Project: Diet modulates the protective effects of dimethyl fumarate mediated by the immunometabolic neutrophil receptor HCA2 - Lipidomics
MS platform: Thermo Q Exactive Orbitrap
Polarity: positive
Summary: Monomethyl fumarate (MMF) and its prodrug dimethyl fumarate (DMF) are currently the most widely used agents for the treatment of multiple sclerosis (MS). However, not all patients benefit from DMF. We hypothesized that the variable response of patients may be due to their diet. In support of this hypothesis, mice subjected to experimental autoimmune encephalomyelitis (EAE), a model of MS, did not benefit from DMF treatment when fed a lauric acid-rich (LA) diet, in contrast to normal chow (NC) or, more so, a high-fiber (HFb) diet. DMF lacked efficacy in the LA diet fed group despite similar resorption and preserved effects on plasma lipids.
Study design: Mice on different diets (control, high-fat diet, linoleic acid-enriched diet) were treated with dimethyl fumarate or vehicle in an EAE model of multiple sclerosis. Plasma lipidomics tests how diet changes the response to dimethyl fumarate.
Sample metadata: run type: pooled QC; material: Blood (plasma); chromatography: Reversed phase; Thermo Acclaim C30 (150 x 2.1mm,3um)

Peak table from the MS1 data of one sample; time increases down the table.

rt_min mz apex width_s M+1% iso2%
10.99 796.6183 6.9e6 23 - -
10.99 1213.3745 3.3e6 13 - -
11.04 906.6078 1.2e7 10 - -
11.04 2404.7710 1.1e7 13 - -
11.04 1999.4718 6.1e6 17 153 -
11.04 1608.1848 4.6e6 33 - -
11.04 718.5368 4.5e6 17 - -
11.04 748.5873 3.9e6 29 - -
11.04 2408.7844 2.5e6 19 - -
11.04 577.5173 2.0e6 13 - -
11.09 2393.7733 1.2e7 23 67 -
11.09 2383.7817 7.3e6 13 - -
11.09 634.5402 5.9e6 19 - -
11.09 1505.1281 3.1e6 13 - -
11.09 1979.9938 2.8e6 13 - -
11.09 2461.7683 2.8e6 13 - -
11.09 269.8466 1.5e6 13 - -
11.15 1964.9919 1.1e7 13 227 -
11.15 2752.0837 1.0e7 10 - -
11.15 1571.9808 7.2e6 16 96 -
11.15 1572.4085 7.2e6 16 101 -
11.15 2763.0780 5.7e6 13 92 -
11.15 2763.5797 5.3e6 13 55 -
11.15 2773.0703 3.5e6 16 206 -
11.15 393.0427 3.4e6 16 41 -
11.15 2378.2594 3.2e6 16 - -
11.15 393.2936 3.0e6 16 - -
11.15 2377.7639 2.8e6 19 92 -
11.15 2643.6454 2.2e6 13 - -
11.15 2385.7836 2.0e6 13 100 -
11.15 1985.9688 1.8e6 16 - -
11.15 1984.4618 1.6e6 16 159 -
11.15 269.9178 1.2e6 13 - -
11.15 2410.2656 1.2e6 16 - -
11.21 1599.6539 9.8e6 16 62 -
11.21 1583.1847 9.5e6 19 160 -
11.21 2368.7804 6.7e6 16 191 -
11.21 1975.9792 6.4e6 16 262 -
11.21 1190.3926 5.9e6 19 173 -
11.21 2773.5630 5.4e6 16 121 93
11.21 1572.0242 4.0e6 16 108 -
11.21 786.4620 3.8e6 23 73 -
11.21 1530.1398 3.1e6 25 - -
11.21 1992.4577 2.5e6 23 116 -
11.21 2367.2703 2.0e6 16 157 -
11.21 264.5269 1.8e6 13 - -
11.21 264.5828 1.4e6 13 - -
11.25 1986.9675 9.9e6 16 174 -
11.25 1975.4699 1.6e6 23 - -
11.25 2118.9183 1.5e6 16 - -
11.25 1974.9724 1.4e6 23 - -
11.25 2388.7498 1.2e6 19 - -
11.31 818.6031 1.1e7 29 56 -
11.31 2372.7674 5.0e6 19 - -
11.31 2022.9663 2.9e6 10 - -
11.31 1560.1962 2.6e6 13 86 -
11.31 1606.6835 2.2e6 14 - -
11.31 2396.7462 1.7e6 23 - -
11.31 1581.6760 1.2e6 14 - -
11.31 2020.9659 1.1e6 14 308 -
11.31 1623.6543 1.0e6 16 - -
11.35 605.5505 1.1e7 14 44 -
11.35 1201.3809 1.0e7 23 164 -
11.35 1577.1253 7.6e6 14 76 37
11.35 1586.6591 3.6e6 14 - -
11.35 882.6040 3.4e6 14 55 -
11.35 790.5323 3.3e6 10 - -
11.35 1599.1104 2.8e6 10 54 -
11.35 1651.1667 2.8e6 10 97 -
11.35 1628.1700 2.4e6 14 130 -
11.35 2023.4619 2.3e6 14 - -
11.35 637.5538 2.0e6 17 - -
11.35 1213.3790 1.6e6 14 117 -
11.35 1630.6587 1.3e6 14 - -
11.35 1626.1682 1.2e6 14 - -
11.35 865.5841 1.1e6 14 - -
11.42 1662.1627 4.3e6 17 108 54
11.42 824.5574 3.5e6 25 66 -
11.42 809.0854 3.5e6 20 - -
11.42 1235.3776 2.3e6 14 146 -
11.42 1468.8889 1.8e6 14 72 -
11.42 1188.8770 1.4e6 14 - -
11.42 1269.8701 1.2e6 14 - -
11.42 753.6128 8.9e5 69 - -
11.48 832.5815 9.3e6 19 52 -
11.48 831.6373 1.8e6 14 45 -
11.48 771.6418 1.3e6 13 - -
11.48 890.5877 1.1e6 13 - -
11.48 663.4529 5.7e5 13 - -
11.54 782.5701 6.8e6 73 - -
11.54 745.6230 3.7e6 17 42 -
11.54 944.5584 2.5e6 17 - -
11.54 806.5685 1.7e6 65 50 -
11.54 740.5551 1.7e6 13 - -
11.54 870.6605 1.6e6 13 - -
11.54 780.5515 9.5e5 78 - -
11.59 718.5749 1.2e7 20 43 -
11.59 748.5862 9.4e6 20 47 -
11.59 844.6189 4.1e6 13 - -
11.59 835.6664 3.7e6 16 - -
